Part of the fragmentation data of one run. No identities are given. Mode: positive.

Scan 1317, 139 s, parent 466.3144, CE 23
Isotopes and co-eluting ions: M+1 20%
strong (>30%): 466.3136
medium (5-30%): 449.2870 410.9345 328.3098 320.2563 176.9540
weak (<5%): 361.7156 285.8415 137.0524 130.1082 79.9135

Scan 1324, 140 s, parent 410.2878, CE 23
strong (>30%): 410.2871
medium (5-30%): 396.9199 320.2560 295.9368 236.0281 169.0565 133.8874 126.0438 94.0660

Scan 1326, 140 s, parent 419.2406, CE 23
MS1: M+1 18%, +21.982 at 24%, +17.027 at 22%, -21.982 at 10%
strong (>30%): 419.2402
weak (<5%): 350.8933 218.7341 156.2240 119.3104 115.1586 90.4101 89.9418 77.4555 51.4190

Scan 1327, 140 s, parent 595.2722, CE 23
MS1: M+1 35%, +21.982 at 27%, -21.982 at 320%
strong (>30%): 595.2720
medium (5-30%): 521.2000
weak (<5%): 578.1399 483.8047 280.8654 183.9661 74.8985

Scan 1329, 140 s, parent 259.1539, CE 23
strong (>30%): 246.9765 245.0506 183.2342 123.1577 81.0439

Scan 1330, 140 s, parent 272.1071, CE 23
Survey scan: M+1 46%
strong (>30%): 272.1068
medium (5-30%): 260.9914
weak (<5%): 87.9091 79.9807

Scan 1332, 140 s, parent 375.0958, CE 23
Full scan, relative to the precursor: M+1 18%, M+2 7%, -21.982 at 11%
strong (>30%): 291.0019 276.9858
medium (5-30%): 332.9579 309.0126
weak (<5%): 375.0978 372.1074 294.9966 254.0591 141.9883 72.0078 58.9390

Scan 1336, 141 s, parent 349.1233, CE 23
strong (>30%): 349.1237 189.0501
medium (5-30%): 331.1099 319.0901 307.0142 292.9979 289.1021 278.9445 248.9220 233.0394 119.9654

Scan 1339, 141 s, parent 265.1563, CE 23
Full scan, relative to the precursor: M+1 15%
strong (>30%): 152.9730 102.8895 57.0700

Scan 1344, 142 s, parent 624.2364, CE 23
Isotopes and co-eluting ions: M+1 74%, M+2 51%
strong (>30%): 578.1424 577.7256 368.6944 357.3522 320.7273 295.1031 239.0951 126.0678 121.1496

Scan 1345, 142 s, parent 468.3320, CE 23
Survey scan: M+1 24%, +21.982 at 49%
strong (>30%): 412.9324 317.2786 298.2738 281.2487 280.2636 263.2369 245.2266 125.0595
medium (5-30%): 440.3129 405.9789 309.0528 231.8045 171.0649 170.1182 146.0723 142.9724 112.0526 82.9448

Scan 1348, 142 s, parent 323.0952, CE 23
strong (>30%): 323.0948 304.9272 80.9480
medium (5-30%): 290.9100 252.0935 68.0365

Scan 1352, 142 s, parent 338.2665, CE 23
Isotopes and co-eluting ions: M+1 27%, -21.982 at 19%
strong (>30%): 338.2665
weak (<5%): 319.9408 305.9260 267.1993 230.7653

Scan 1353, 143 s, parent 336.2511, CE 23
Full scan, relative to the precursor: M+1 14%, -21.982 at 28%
strong (>30%): 336.2508
weak (<5%): 334.0880 318.9422 304.9265 196.0072 139.8751 135.1103 123.9196 89.9746 58.9789 56.0791

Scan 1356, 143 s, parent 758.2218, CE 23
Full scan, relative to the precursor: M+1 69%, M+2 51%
strong (>30%): 503.1081 429.0885 415.0363 359.0282 355.0699 299.0616 281.0508
medium (5-30%): 494.6638 376.8094 341.0180 336.7470 331.1140 295.1042 239.0943 225.0430 221.0850 149.0450 113.8921 82.9452 80.9480
weak (<5%): 300.0620 299.0415 281.8932 125.9433

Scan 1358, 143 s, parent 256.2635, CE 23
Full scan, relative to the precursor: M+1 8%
strong (>30%): 256.2634
weak (<5%): 243.0166 185.9182

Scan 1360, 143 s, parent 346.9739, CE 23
strong (>30%): 346.9735 305.0175 291.0013
medium (5-30%): 332.9582 323.0274 309.0118 305.0378
weak (<5%): 337.9992

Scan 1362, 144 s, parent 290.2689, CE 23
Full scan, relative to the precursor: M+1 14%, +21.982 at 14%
strong (>30%): 290.2689
medium (5-30%): 276.9862
weak (<5%): 262.9693 260.9914 246.9758 242.2475

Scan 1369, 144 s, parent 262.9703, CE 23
strong (>30%): 262.9704
medium (5-30%): 248.9544 245.2263
weak (<5%): 219.0105 151.9563

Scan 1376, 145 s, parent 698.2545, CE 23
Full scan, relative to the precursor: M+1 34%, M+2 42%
strong (>30%): 576.4382 506.5927 500.3480 435.2373 369.1217 345.0543 295.1030 294.9318 268.7017 239.0936 221.0845 202.0656 152.1668 99.0967 82.9450 80.9479

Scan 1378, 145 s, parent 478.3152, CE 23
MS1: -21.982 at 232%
strong (>30%): 478.3145
medium (5-30%): 388.1917 324.8752 153.1316 132.8433 82.8662 80.9478 75.9668

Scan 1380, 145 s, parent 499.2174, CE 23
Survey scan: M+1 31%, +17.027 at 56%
strong (>30%): 469.0712 441.0126 313.0193 295.0091 192.9773 80.9478 75.9369
medium (5-30%): 304.1949 70.0025 69.9561

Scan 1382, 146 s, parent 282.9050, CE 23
strong (>30%): 269.0688 243.7931

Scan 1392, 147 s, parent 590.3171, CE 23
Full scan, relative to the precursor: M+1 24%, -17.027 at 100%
strong (>30%): 576.9116 523.0442 355.6957 181.8543 150.8748 146.1148

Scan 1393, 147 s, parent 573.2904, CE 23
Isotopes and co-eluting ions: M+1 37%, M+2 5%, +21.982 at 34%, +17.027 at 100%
strong (>30%): 549.5555 515.0073 513.0131 498.9330 72.8773 69.9649

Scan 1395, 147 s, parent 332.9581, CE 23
strong (>30%): 332.9579
medium (5-30%): 318.9406 305.0168 303.0380 291.0013 276.9862 275.0072 87.0440
weak (<5%): 74.9737

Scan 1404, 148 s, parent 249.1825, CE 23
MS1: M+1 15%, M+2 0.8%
strong (>30%): 249.1822
weak (<5%): 248.9549

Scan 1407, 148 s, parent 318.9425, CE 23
strong (>30%): 318.9421 305.0174
medium (5-30%): 287.0067 275.0067
weak (<5%): 304.9272 276.9870 191.0158 154.0465 128.9006 93.9883 88.8924 79.9390 53.9950

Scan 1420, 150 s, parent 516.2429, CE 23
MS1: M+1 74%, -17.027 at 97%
strong (>30%): 516.2431
weak (<5%): 196.1577 194.1295 174.9430 118.8360

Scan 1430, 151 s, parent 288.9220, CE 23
strong (>30%): 271.2060 271.1691 254.1850 220.9349 202.0657 114.9174 90.9768
medium (5-30%): 103.9496 84.8891

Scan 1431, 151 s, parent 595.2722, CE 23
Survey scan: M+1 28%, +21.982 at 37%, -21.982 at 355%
strong (>30%): 595.2719
medium (5-30%): 521.1985
weak (<5%): 578.1404 565.0076 430.1800 364.2868 187.0240 157.1168 72.9511

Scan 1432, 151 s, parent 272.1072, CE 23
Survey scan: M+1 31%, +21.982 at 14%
strong (>30%): 272.1071
weak (<5%): 256.8143 246.2897 226.9225 137.8250

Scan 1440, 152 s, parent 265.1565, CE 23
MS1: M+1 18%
strong (>30%): 209.1170 202.0656 68.9508 68.9025

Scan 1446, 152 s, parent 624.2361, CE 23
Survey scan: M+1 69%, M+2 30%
strong (>30%): 528.1462 447.1743 174.8322 107.0678 80.9478

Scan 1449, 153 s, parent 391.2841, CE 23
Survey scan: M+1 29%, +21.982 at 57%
strong (>30%): 375.4612 316.1705 285.9452 141.9863 121.0983

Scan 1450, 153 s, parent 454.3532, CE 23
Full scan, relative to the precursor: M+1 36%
strong (>30%): 454.3519 433.0684 280.2632 263.2375 262.7519 186.2262 178.9122 156.8285 144.8333 70.9627

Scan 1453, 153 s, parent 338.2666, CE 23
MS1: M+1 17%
strong (>30%): 338.2665
weak (<5%): 307.9083 286.7119 117.1252 103.0669 83.9263

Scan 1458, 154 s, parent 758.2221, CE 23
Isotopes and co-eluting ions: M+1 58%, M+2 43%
strong (>30%): 503.1074 429.0891 415.0358 359.0281 355.0702 299.0618 281.0510
medium (5-30%): 758.2226 341.0186 295.1040 239.0947 225.0431 221.0851 202.0887 167.0558 149.0451 80.9480
weak (<5%): 517.7552 473.7652 131.9235 82.9451

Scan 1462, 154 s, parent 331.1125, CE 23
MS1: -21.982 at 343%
strong (>30%): 331.1126 62.9817
medium (5-30%): 231.0604 202.0656 80.9479
weak (<5%): 218.1957 194.8589 181.2339 113.8453 99.0997 55.0182

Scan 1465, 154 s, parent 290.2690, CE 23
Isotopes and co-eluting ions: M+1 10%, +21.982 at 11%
strong (>30%): 290.2688
medium (5-30%): 276.9860
weak (<5%): 272.2582 260.9915 246.9760 242.2473 201.9881 197.9291 152.1742 124.0717 108.8903

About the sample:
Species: Homo sapiens
Acquired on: Thermo Orbitrap Exploris 240
Study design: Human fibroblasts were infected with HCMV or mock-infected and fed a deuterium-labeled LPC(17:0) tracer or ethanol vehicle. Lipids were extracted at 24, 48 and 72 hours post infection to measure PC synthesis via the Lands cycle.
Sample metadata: material: cultured fibroblast cells; treatment: HCMV infection (TB40/E-GFP); strain: HFF-hTERT fibroblasts; time: 72 hours post infection; chromatography: Reversed phase; Phenomenex Kinetex C18 (100 x 2.1mm,2.6um)
Dataset: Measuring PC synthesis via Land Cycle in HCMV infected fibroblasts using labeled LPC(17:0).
